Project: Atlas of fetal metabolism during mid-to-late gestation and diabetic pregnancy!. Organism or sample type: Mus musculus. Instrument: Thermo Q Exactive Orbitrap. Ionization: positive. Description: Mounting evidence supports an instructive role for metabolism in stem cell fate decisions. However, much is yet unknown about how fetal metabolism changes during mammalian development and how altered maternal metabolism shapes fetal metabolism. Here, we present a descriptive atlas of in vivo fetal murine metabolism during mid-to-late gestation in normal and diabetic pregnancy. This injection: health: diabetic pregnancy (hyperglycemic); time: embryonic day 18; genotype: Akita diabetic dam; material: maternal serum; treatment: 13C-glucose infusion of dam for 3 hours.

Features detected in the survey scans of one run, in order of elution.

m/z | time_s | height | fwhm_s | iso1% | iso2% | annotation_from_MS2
150.058 | 301 | 2.0e7 | 28 | 6 | 4 | Methionine, C5H11NO2S [M+H]+
133.031 | 301 | 1.5e6 | 28 | 7 | 5 |
227.078 | 301 | 7.8e5 | 18 | 12 | - |
189.086 | 304 | 2.2e6 | 34 | 18 | 13 | Aceglutamide, C7H12N2O4 [M+H]+
409.185 | 304 | 1.5e6 | 15 | 22 | - | C22H25N4O4+
205.096 | 307 | 1.7e7 | 24 | 12 | - | C11H13N2O2+
188.070 | 307 | 6.4e6 | 24 | 11 | 1 |
118.073 | 307 | 4.7e5 | 18 | - | - |
134.117 | 310 | 8.2e6 | 27 | 6 | - |
416.183 | 310 | 6.3e5 | 21 | 19 | - |
138.055 | 313 | 5.8e6 | 28 | 7 | 2 |
405.141 | 316 | 5.5e6 | 19 | 18 | 3 |
350.102 | 316 | 2.4e6 | 15 | 10 | 4 |
147.076 | 316 | 6.7e5 | 25 | 8 | - |
332.146 | 319 | 4.1e6 | 18 | 11 | 2 |
139.050 | 319 | 1.6e6 | 24 | 6 | - |
201.052 | 323 | 2.5e7 | 21 | 6 | 1 |
401.096 | 323 | 4.5e6 | 18 | 11 | 2 |
423.077 | 323 | 2.5e6 | 24 | 11 | 3 |
304.114 | 323 | 1.9e6 | 21 | 9 | - |
223.033 | 323 | 1.6e6 | 36 | 5 | - |
218.078 | 323 | 1.4e6 | 21 | 6 | - |
244.092 | 323 | 8.9e5 | 27 | 11 | - |
204.133 | 323 | 6.0e5 | 24 | 8 | - |
148.096 | 326 | 1.7e6 | 24 | 6 | - |
188.128 | 326 | 7.0e5 | 24 | 11 | - |
348.140 | 326 | 5.8e5 | 18 | 11 | - |
434.120 | 326 | 4.1e5 | 36 | 17 | - |
318.130 | 329 | 1.4e7 | 15 | 11 | 2 |
104.071 | 329 | 3.8e6 | 27 | 5 | - |
175.071 | 331 | 1.0e6 | 24 | 12 | 6 |
329.173 | 331 | 5.0e5 | 24 | 14 | - |
330.130 | 334 | 2.6e6 | 15 | 12 | - |
130.086 | 337 | 7.9e6 | 24 | 8 | 1 | C6H12NO2+
119.089 | 337 | 2.1e6 | 24 | 8 | - |
72.081 | 337 | 1.2e6 | 21 | 6 | - |
127.050 | 337 | 1.2e6 | 24 | 5 | - | C5H7N2O2+
170.092 | 340 | 6.1e6 | 36 | 8 | - | C7H12N3O2+
116.083 | 347 | 6.3e5 | 28 | - | - |
316.114 | 347 | 6.2e5 | 25 | 14 | - |
119.089 | 350 | 1.0e6 | 12 | - | - |
116.038 | 353 | 1.2e6 | 25 | - | - |
116.066 | 353 | 6.5e5 | 28 | - | - |
194.128 | 356 | 7.9e6 | 22 | 11 | - |
189.123 | 356 | 1.7e6 | 25 | 10 | 2 |
327.157 | 356 | 1.4e6 | 31 | 14 | 5 |
116.104 | 356 | 1.3e6 | 22 | 8 | - |
116.057 | 356 | 1.3e6 | 25 | 8 | - |
116.071 | 359 | 1.1e8 | 28 | 0 | 2 |
117.074 | 359 | 8.5e6 | 25 | 5 | 6 |
231.133 | 359 | 1.7e6 | 22 | 15 | 4 | C10H19N2O4+
70.066 | 359 | 6.9e5 | 22 | 8 | - |
248.123 | 362 | 2.2e6 | 22 | 12 | 2 |
116.056 | 362 | 7.5e5 | 13 | 14 | - |
133.060 | 366 | 1.1e7 | 28 | 6 | 1 |
115.050 | 366 | 3.3e6 | 28 | - | - |
136.075 | 366 | 7.6e5 | 25 | 10 | - |
116.103 | 366 | 6.1e5 | 16 | - | - |
116.037 | 366 | 5.3e5 | 22 | 17 | - |
182.081 | 369 | 1.1e7 | 25 | 10 | - | Tyrosine, C9H11NO3 [M+H]+
146.081 | 369 | 1.2e6 | 25 | 7 | - | C6H12NO3+
143.081 | 369 | 1.0e6 | 25 | 6 | - |
165.054 | 369 | 7.8e5 | 25 | 9 | - |
155.042 | 369 | 6.1e5 | 25 | 4 | - |
122.081 | 372 | 7.8e6 | 22 | 4 | - |
333.167 | 375 | 7.1e5 | 19 | 13 | - |
162.166 | 375 | 5.2e5 | 19 | - | - |
162.112 | 378 | 5.1e7 | 22 | 8 | 1 | C7H16NO3+
160.133 | 378 | 3.3e7 | 22 | 9 | 1 |
146.117 | 378 | 1.8e6 | 22 | 7 | - | C7H16NO2+
203.138 | 378 | 1.6e6 | 16 | 10 | - |
166.053 | 378 | 1.2e6 | 19 | 4 | 4 | Methionine sulfoxide, C5H11NO3S [M+H]+
234.076 | 381 | 6.2e5 | 90 | - | - |
197.089 | 381 | 4.8e5 | 19 | 7 | - |
175.107 | 384 | 7.4e6 | 22 | 7 | 1 |
104.071 | 391 | 2.4e6 | 56 | 4 | - | C4H10NO2+
149.128 | 397 | 5.2e5 | 19 | - | - |
259.092 | 400 | 3.0e7 | 18 | 22 | 13 | C10H15N2O6+
262.102 | 400 | 1.9e6 | 18 | 30 | 24 |
169.035 | 400 | 1.7e6 | 18 | 5 | - |
127.050 | 400 | 5.1e5 | 18 | - | - |
241.129 | 404 | 1.4e6 | 21 | 10 | - |
284.133 | 404 | 6.1e5 | 34 | 14 | 31 |
198.097 | 409 | 2.5e7 | 15 | 18 | 10 |
282.117 | 409 | 7.9e6 | 18 | 24 | 13 | C10H20NO8+
159.051 | 409 | 4.1e6 | 12 | 4 | - | C4H7N4O3+
252.107 | 409 | 4.0e6 | 18 | 30 | 20 |
201.107 | 409 | 2.3e6 | 15 | 22 | 17 |
288.137 | 409 | 2.3e6 | 18 | 4 | 4 |
163.060 | 409 | 1.8e6 | 15 | 16 | 10 |
183.086 | 409 | 1.6e6 | 15 | 15 | 8 |
258.127 | 409 | 1.3e6 | 15 | 11 | 7 |
192.065 | 409 | 1.2e6 | 15 | 10 | - |
255.117 | 409 | 1.2e6 | 15 | 26 | 22 |
134.081 | 409 | 1.1e6 | 18 | 6 | - |
140.034 | 409 | 1.0e6 | 21 | 7 | - |
148.096 | 409 | 9.9e5 | 18 | 7 | - |
285.127 | 409 | 7.5e5 | 18 | 25 | - |
200.112 | 409 | 4.1e5 | 15 | 16 | - |
302.070 | 409 | 4.1e5 | 18 | 13 | - |
